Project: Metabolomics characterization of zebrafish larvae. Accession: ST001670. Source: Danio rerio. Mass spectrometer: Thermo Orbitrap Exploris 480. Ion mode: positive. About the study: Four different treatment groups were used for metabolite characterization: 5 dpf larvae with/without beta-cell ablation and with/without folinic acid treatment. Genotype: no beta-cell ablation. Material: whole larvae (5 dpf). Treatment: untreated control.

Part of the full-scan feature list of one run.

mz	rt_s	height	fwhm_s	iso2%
325.222	167	9.8e4	3	-
302.171	168	4.0e5	5	-
159.113	168	3.8e5	6	-
693.120	168	3.4e5	5	-
707.795	168	3.1e5	5	-
165.091	168	2.6e5	7	-
708.424	168	1.8e5	4	-
722.472	168	1.7e5	5	-
305.153	168	1.7e5	3	-
552.294	168	1.6e5	4	-
697.455	168	1.2e5	3	-
176.070	168	1.0e5	3	-
366.202	168	4.2e5	4	-
260.149	168	4.1e5	6	-
428.312	168	4.1e5	5	-
146.980	168	3.9e5	18	-
820.476	168	3.7e5	4	-
309.052	168	3.6e5	4	-
557.368	168	3.4e5	4	-
546.612	168	2.7e5	4	-
213.149	168	2.0e5	4	-
463.128	168	1.7e5	3	-
792.577	168	1.6e5	19	-
535.606	168	1.5e5	3	-
208.133	168	1.1e5	5	-
386.275	168	1.1e5	4	-
281.086	168	9.8e4	7	-
225.112	169	4.2e5	6	-
876.537	169	4.1e5	6	-
557.619	169	3.1e5	4	-
568.626	169	3.1e5	5	-
536.252	169	3.0e5	3	-
579.632	169	2.6e5	4	-
296.170	169	2.5e5	4	-
568.375	169	2.2e5	3	-
222.070	169	2.2e5	4	-
579.381	169	2.1e5	6	-
205.159	169	1.8e5	3	-
228.159	169	1.8e5	4	-
737.146	169	1.8e5	5	-
756.480	169	1.7e5	4	-
204.123	169	1.6e5	5	-
675.441	169	1.5e5	7	-
565.139	169	1.4e5	3	-
313.075	169	1.2e5	7	-
266.106	169	1.1e5	7	-
374.211	169	1.1e5	3	-
254.160	169	9.7e4	4	-
766.499	169	9.5e4	4	-
302.160	169	9.1e4	4	-
696.424	169	8.4e4	3	-
315.174	170	6.5e5	4	-
257.092	170	6.2e5	3	-
752.487	170	5.2e5	5	-
207.102	170	3.7e5	3	-
272.259	170	3.4e5	3	-
298.101	170	3.4e5	4	-
814.524	170	3.2e5	4	-
547.194	170	2.8e5	3	-
239.103	170	2.4e5	5	-
801.684	170	2.4e5	4	-
751.821	170	2.4e5	3	-
601.645	170	2.3e5	3	-
245.138	170	2.2e5	3	-
841.716	170	2.1e5	3	-
333.173	170	2.1e5	5	-
702.471	170	2.1e5	5	-
554.463	170	2.1e5	13	-
780.481	170	2.1e5	3	-
674.439	170	1.8e5	5	-
288.219	170	1.7e5	3	-
590.889	170	1.7e5	4	-
601.896	170	1.7e5	3	-
726.470	170	1.6e5	3	-
612.402	170	1.6e5	4	-
612.654	170	1.6e5	3	-
719.467	170	1.4e5	5	-
316.112	170	1.4e5	3	-
811.670	170	1.2e5	3	-
763.492	170	1.0e5	3	-
834.491	170	9.6e4	3	-
430.301	170	9.0e4	3	-
198.149	170	7.9e5	3	-
200.165	170	7.8e5	4	-
314.132	170	7.2e5	3	27
705.590	170	6.8e5	3	-
299.103	170	6.1e5	3	-
216.159	170	5.8e5	3	-
466.410	170	5.2e5	8	-
636.423	170	3.8e5	5	-
759.638	170	3.4e5	3	-
286.102	170	3.2e5	5	-
209.138	170	3.0e5	4	-
324.138	170	2.7e5	3	-
405.358	170	2.4e5	7	-
716.450	170	2.4e5	3	-
428.258	170	2.2e5	3	-
676.455	170	2.2e5	4	-
447.132	170	2.1e5	3	-
590.639	170	2.0e5	5	-
